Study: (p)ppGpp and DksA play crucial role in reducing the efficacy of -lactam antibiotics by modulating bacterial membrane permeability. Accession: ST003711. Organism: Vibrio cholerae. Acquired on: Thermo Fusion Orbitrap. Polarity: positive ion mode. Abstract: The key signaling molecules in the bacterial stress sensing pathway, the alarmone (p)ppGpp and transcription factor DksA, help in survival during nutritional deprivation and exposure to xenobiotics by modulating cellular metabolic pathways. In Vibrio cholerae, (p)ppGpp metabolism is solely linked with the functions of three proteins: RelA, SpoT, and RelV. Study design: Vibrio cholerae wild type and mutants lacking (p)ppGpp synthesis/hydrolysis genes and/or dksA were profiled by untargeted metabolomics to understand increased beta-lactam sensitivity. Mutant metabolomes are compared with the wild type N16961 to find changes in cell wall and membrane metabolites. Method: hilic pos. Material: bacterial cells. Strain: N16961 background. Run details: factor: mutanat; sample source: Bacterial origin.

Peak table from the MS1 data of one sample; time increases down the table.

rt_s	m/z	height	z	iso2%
158	863.567	1.2e4	-	-
158	218.943	1.2e4	-	-
158	768.538	1.1e4	-	-
158	222.020	1.0e4	-	-
158	137.026	9.7e3	-	-
158	585.863	9.1e3	-	-
158	402.021	9.1e3	-	-
158	356.965	8.7e3	-	-
158	192.159	8.5e3	-	-
158	247.165	8.5e3	-	-
158	137.061	6.2e3	-	-
158	236.915	5.8e3	-	-
158	459.980	5.1e3	-	-
160	181.028	4.9e4	-	-
160	404.143	4.2e4	1	-
160	437.998	3.1e4	-	-
160	815.717	2.3e4	-	-
160	348.092	2.3e4	1	-
160	175.999	1.6e4	-	-
160	184.064	1.6e4	-	-
160	475.954	1.3e4	-	-
160	820.672	1.2e4	-	-
160	587.860	1.1e4	-	-
160	372.244	1.1e4	-	-
160	258.170	1.1e4	-	-
160	416.214	7.8e3	-	-
160	214.956	6.5e3	-	-
160	827.625	6.1e3	-	-
160	445.120	5.7e3	-	-
160	819.363	5.7e3	-	-
160	839.604	5.5e3	-	-
162	166.951	4.5e4	-	-
162	114.066	2.5e4	-	-
162	165.051	1.9e4	-	-
162	793.599	1.6e4	-	-
162	439.995	1.4e4	-	-
162	310.222	1.3e4	-	-
162	505.184	1.1e4	-	-
162	477.951	9.2e3	-	-
162	293.191	8.3e3	-	-
162	511.931	7.5e3	-	-
162	324.712	6.7e3	-	-
162	571.887	6.4e3	-	-
162	569.889	5.9e3	-	-
162	499.349	5.8e3	-	-
162	876.508	5.1e3	-	-
162	398.797	5.0e3	-	-
162	124.087	5.0e3	-	-
162	300.202	5.0e3	-	-
162	284.099	4.8e3	-	-
164	140.002	4.8e4	-	-
164	365.069	3.1e4	-	-
164	331.125	2.2e4	-	-
164	158.013	1.4e4	-	-
164	187.108	1.2e4	-	-
164	661.793	7.8e3	-	-
164	304.743	6.5e3	-	-
164	116.017	6.0e3	-	-
164	199.206	5.7e3	-	-
164	830.552	5.7e3	-	-
164	184.144	5.4e3	-	-
165	396.802	2.0e4	2	-
165	269.063	1.4e4	-	-
165	422.024	1.3e4	-	-
165	901.431	1.0e4	-	-
165	721.507	8.4e3	-	-
165	903.429	8.2e3	-	-
165	247.227	7.9e3	-	-
165	689.168	6.1e3	-	-
165	199.169	5.7e3	-	-
165	522.597	5.4e3	-	-
165	513.928	5.3e3	-	-
165	719.752	5.1e3	-	-
165	266.753	5.0e3	-	-
165	134.063	4.9e3	-	-
167	327.094	5.8e4	-	-
167	792.596	3.4e4	-	-
167	365.050	3.0e4	-	-
167	258.279	2.8e4	-	-
167	307.018	2.3e4	-	-
167	269.101	2.1e4	-	-
167	157.122	1.9e4	-	-
167	332.218	1.8e4	-	-
167	235.119	1.7e4	-	-
167	864.528	1.3e4	-	-
167	866.525	1.2e4	-	-
167	882.499	1.1e4	-	-
167	862.531	1.1e4	-	-
167	482.559	7.3e3	-	-
167	899.434	7.1e3	-	-
167	293.175	6.7e3	-	-
167	200.023	6.2e3	-	-
167	298.726	5.6e3	-	-
167	151.097	5.5e3	-	-
167	273.167	4.8e3	-	-
167	527.381	4.3e3	-	-
169	331.234	2.2e4	-	-
169	861.570	1.9e4	-	-
169	291.049	1.4e4	-	-
169	880.502	1.2e4	-	-
169	841.601	1.2e4	-	-
169	484.349	1.2e4	-	-
169	287.197	1.1e4	-	-
169	887.455	9.9e3	-	-
169	170.854	9.4e3	-	-
169	266.088	8.8e3	-	-
169	292.175	7.8e3	-	-
169	384.772	7.6e3	-	-
169	436.254	7.2e3	-	-
169	558.488	7.0e3	-	-
169	256.264	7.0e3	-	-
169	189.890	6.5e3	-	-
169	929.313	5.9e3	-	-
169	252.036	5.4e3	-	-
169	90.055	5.3e3	-	-
169	550.629	4.5e3	-	-
171	754.926	6.2e4	-	-
171	731.999	6.0e4	-	-
171	735.993	5.9e4	-	-
171	135.102	5.8e4	1	10
171	752.929	5.7e4	-	-
171	756.923	5.2e4	-	-
171	737.991	3.7e4	-	-
171	750.932	3.2e4	-	-
171	730.002	3.0e4	-	-
171	758.920	2.9e4	-	-
171	840.640	2.2e4	-	-
171	217.155	2.2e4	-	-
171	803.737	2.0e4	-	-
171	836.646	1.7e4	-	-
171	760.917	1.6e4	-	-
171	446.239	1.5e4	-	-
171	857.576	1.3e4	-	-
171	826.664	1.1e4	-	-
171	164.057	1.0e4	-	-
171	834.649	9.1e3	-	-
171	165.087	8.3e3	-	-
171	502.244	7.4e3	-	-
171	362.974	7.1e3	-	-
171	322.259	5.8e3	-	-
171	72.081	5.3e3	-	-
171	172.851	5.1e3	-	-
171	920.364	4.8e3	-	-
171	338.342	4.7e3	-	-
171	267.172	4.7e3	-	-
171	444.405	4.5e3	-	-
171	394.347	4.4e3	-	-
172	434.313	6.5e4	1	-
172	273.181	6.4e4	1	-
172	414.215	4.7e4	1	-
172	189.073	3.6e4	-	-
172	421.317	2.3e4	-	-
172	821.709	2.2e4	-	-
172	801.740	2.2e4	-	-
172	838.643	2.1e4	-	-
172	859.573	1.9e4	-	-
172	449.349	1.9e4	-	-
172	126.066	1.8e4	-	-
172	799.743	1.8e4	-	-
172	582.423	1.7e4	1	-
172	822.669	1.6e4	-	-
172	843.599	1.6e4	-	-
172	823.706	1.2e4	-	-
172	684.203	1.2e4	-	-
172	883.460	1.0e4	-	-
172	844.635	9.8e3	-	-
172	81.053	9.7e3	-	-
172	805.734	9.6e3	-	-
172	230.102	8.6e3	-	-
172	884.496	8.3e3	-	-
172	797.746	8.1e3	-	-
172	908.384	8.0e3	-	-
172	292.220	7.8e3	-	-
172	849.590	7.5e3	-	-
172	295.163	6.7e3	-	-
172	828.661	6.7e3	-	-
172	870.519	6.4e3	-	-
172	871.481	5.9e3	-	-
172	892.410	5.0e3	-	-
172	825.628	5.0e3	-	-
172	850.551	4.9e3	-	-
172	123.092	4.4e3	-	-
174	262.758	5.3e4	-	-
174	320.717	2.9e4	-	-
174	205.047	2.8e4	-	-
174	288.192	2.2e4	-	-
174	394.649	2.1e4	-	-
174	470.579	2.0e4	-	-
174	322.714	1.9e4	-	-
174	396.647	1.8e4	-	-
174	311.137	1.7e4	-	-
174	415.102	1.6e4	-	-
174	845.596	1.6e4	-	-
174	358.228	1.3e4	-	-
174	143.118	1.3e4	-	-
174	392.652	1.2e4	-	-
174	544.512	1.0e4	-	-
174	758.222	1.0e4	-	-
174	378.675	1.0e4	-	-
174	204.028	1.0e4	-	-
